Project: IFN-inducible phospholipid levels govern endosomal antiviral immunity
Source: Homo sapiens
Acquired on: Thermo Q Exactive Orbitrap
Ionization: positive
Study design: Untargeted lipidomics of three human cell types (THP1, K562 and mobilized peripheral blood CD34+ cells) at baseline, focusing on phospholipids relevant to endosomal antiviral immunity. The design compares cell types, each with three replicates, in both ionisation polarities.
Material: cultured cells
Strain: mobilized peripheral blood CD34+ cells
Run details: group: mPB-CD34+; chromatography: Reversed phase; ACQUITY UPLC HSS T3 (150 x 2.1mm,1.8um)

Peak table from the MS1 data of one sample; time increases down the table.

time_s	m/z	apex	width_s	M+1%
772	686.1896	7.5e3	12	-
772	194.1541	6.2e3	7	-
773	141.0915	1.8e4	26	-
773	301.1577	1.7e4	31	-
773	132.0958	1.3e4	39	-
773	400.3499	6.7e3	12	-
773	700.5697	6.3e3	20	-
773	169.1086	6.1e3	10	-
773	680.4823	6.0e3	7	-
774	155.1004	1.8e4	15	-
774	461.3591	9.0e3	21	-
774	197.2104	8.6e3	6	-
774	234.9173	7.3e3	14	-
774	154.0936	7.3e3	12	-
775	155.1748	1.4e4	36	-
776	159.1379	6.9e3	9	-
776	125.1157	6.4e3	22	-
777	127.1184	1.9e4	26	-
777	686.5548	7.4e3	17	-
777	228.1595	6.6e3	7	-
777	448.3497	6.9e3	14	-
777	810.7505	6.8e3	12	-
777	161.1537	6.2e3	7	-
779	197.1537	6.6e3	14	-
779	157.0044	6.1e3	5	-
779	383.2685	2.3e4	34	-
779	516.2363	1.9e4	27	-
779	272.1854	7.2e3	17	-
779	415.2110	6.2e3	13	-
780	127.1123	7.0e3	8	-
780	214.2166	6.7e3	22	-
781	398.9229	7.8e3	22	-
781	197.2100	7.8e3	14	-
781	131.0817	6.7e3	21	-
782	132.1330	3.0e4	13	-
782	155.1647	1.7e4	17	-
782	141.1477	1.6e4	13	-
782	127.1308	8.5e3	8	-
782	164.1435	6.6e3	21	-
782	411.2993	7.2e3	21	-
784	664.3034	1.3e4	22	-
784	714.5856	7.4e3	23	-
784	480.1652	2.0e4	26	-
784	257.1275	1.6e4	36	-
784	249.2400	1.4e4	7	-
784	507.2016	8.9e3	38	-
784	266.2589	8.4e3	19	-
784	254.2477	8.1e3	6	-
784	592.1607	7.9e3	10	-
784	158.1176	7.4e3	10	-
784	478.3886	7.2e3	11	-
784	157.0972	6.5e3	21	-
785	141.1339	3.5e4	12	-
785	155.1666	8.7e3	19	-
785	200.1838	6.4e3	22	-
786	507.1834	1.7e4	33	-
787	155.0874	5.2e4	45	-
787	395.1876	3.8e4	29	-
787	422.2063	3.2e4	31	-
787	386.1350	2.7e4	31	-
787	443.3048	2.2e4	33	-
787	601.2136	2.0e4	29	-
787	574.1943	1.6e4	29	-
787	368.1684	1.6e4	38	-
787	397.1845	1.3e4	27	-
787	370.1653	1.3e4	41	-
787	457.3201	1.3e4	34	-
787	543.2550	1.2e4	15	-
787	565.1419	1.1e4	15	-
787	453.1456	9.8e3	34	-
787	600.5186	8.4e3	14	-
787	240.0647	8.3e3	12	-
787	350.0640	8.0e3	14	-
787	427.3777	7.3e3	19	-
788	155.1335	1.3e4	14	-
788	141.1198	1.1e4	12	-
788	585.2431	1.0e4	12	-
788	313.1432	9.3e3	19	-
788	492.4040	9.2e3	36	-
788	583.2458	7.4e3	9	-
788	226.0228	7.0e3	21	-
788	182.1734	6.5e3	18	-
789	172.1606	7.5e3	7	-
789	299.2581	7.1e3	6	-
789	206.9920	7.1e3	6	-
789	239.2481	6.6e3	6	-
791	225.2325	6.5e3	11	-
791	395.3117	1.8e4	34	-
791	331.0563	1.1e4	41	-
791	234.9173	8.2e3	9	-
791	181.0282	6.8e3	21	-
791	473.2644	6.2e3	5	-
791	211.0063	5.9e3	5	-
792	276.2533	7.6e3	28	-
792	256.1906	6.3e3	16	-
792	163.0753	6.1e3	15	-
793	155.1482	5.1e4	21	-
793	155.2097	1.4e4	12	-
793	141.1867	1.2e4	14	-
793	286.2374	8.3e3	16	-
793	155.1691	7.8e3	19	-
793	185.1285	7.4e3	9	-
793	515.4236	7.3e3	10	-
793	686.5542	7.1e3	5	-
794	155.1004	1.8e4	14	-
794	751.5598	9.1e3	37	-
794	127.0831	8.3e3	35	-
794	271.2267	7.7e3	10	-
794	548.9131	7.0e3	7	-
794	427.3774	6.9e3	9	-
794	189.1386	6.6e3	19	-
794	501.4076	6.1e3	9	-
794	158.1176	6.1e3	7	-
796	141.1208	9.0e3	12	-
796	257.2201	7.4e3	6	-
796	214.2165	7.1e3	4	-
796	132.1333	3.0e4	11	-
796	257.2668	8.0e3	12	-
796	280.1623	7.6e3	11	-
796	224.1645	6.3e3	10	-
797	492.1744	1.7e4	18	-
797	519.1933	1.3e4	27	-
797	197.2106	8.8e3	17	-
797	169.1085	7.0e3	21	-
797	203.0876	6.9e3	14	-
797	459.3505	6.7e3	7	-
798	183.1941	1.3e4	24	-
798	757.6454	6.7e3	6	-
798	227.2005	6.4e3	6	-
800	141.0919	1.7e4	14	-
801	429.2890	1.8e4	24	-
801	398.1449	1.8e4	12	-
801	616.1800	1.2e4	6	-
801	277.0965	6.1e4	10	-
801	483.1227	1.5e4	10	-
801	362.0735	1.4e4	9	-
801	456.1034	1.3e4	5	-
801	495.1315	1.1e4	5	-
803	265.0866	5.4e4	46	-
803	155.1481	5.0e4	21	-
803	350.0641	9.4e3	7	-
803	144.0380	6.7e4	22	-
803	306.2038	6.4e4	8	-
803	264.1572	3.9e4	5	-
803	445.2331	3.7e4	5	-
803	339.1780	3.2e4	5	-
803	229.0160	2.3e4	5	-
803	302.1963	2.2e4	22	-
803	810.5567	2.1e4	203	-
803	127.1186	1.9e4	40	-
803	142.1444	1.8e4	5	-
803	306.0345	1.7e4	5	-
803	367.2093	1.6e4	3	-
803	282.2543	1.5e4	14	-
803	473.2645	1.5e4	5	-
803	175.0720	1.4e4	7	-
803	312.0598	1.4e4	4	-
804	181.1700	5.9e4	401	-
804	197.0533	5.7e4	6	-
804	237.0267	5.5e4	7	-
804	210.1350	5.3e4	5	-
804	155.1486	4.4e4	17	-
804	290.2690	4.3e4	5	-
804	363.2308	1.9e4	7	-
805	343.2955	7.3e4	4	-
805	270.0578	7.1e4	5	-
805	258.0636	6.2e4	4	-
805	212.0047	5.0e4	7	-
805	258.2794	4.4e4	20	-
805	251.0344	4.3e4	5	-
805	289.9316	3.8e4	7	-
805	240.2326	3.2e4	3	-
805	328.1858	2.7e4	5	-
805	329.3161	2.3e4	8	-
805	272.2583	2.2e4	5	-
806	303.0606	9.9e4	5	-
806	326.3780	9.4e4	6	-
806	347.3632	8.7e4	6	-
806	301.2849	8.0e4	8	-
806	305.0593	7.6e4	3	-
806	251.0676	7.6e4	5	-
806	297.0643	7.5e4	5	-
806	159.0096	7.4e4	4	-
806	285.0824	7.2e4	4	-
806	232.1447	6.9e4	5	-
806	157.1336	6.9e4	5	-
806	273.0567	6.8e4	5	-
806	354.1208	6.4e4	5	-
806	290.1253	6.2e4	4	-
806	407.2682	5.7e4	3	-
806	275.0537	5.1e4	5	-
806	430.2708	5.1e4	5	-
806	163.9972	4.9e4	4	-
806	243.9863	4.3e4	3	-
806	488.3242	4.2e4	5	-
806	298.3470	4.1e4	5	-
806	182.0079	4.1e4	3	-
806	360.3621	4.0e4	7	-
806	220.9964	3.9e4	4	-
806	375.3944	3.6e4	5	-
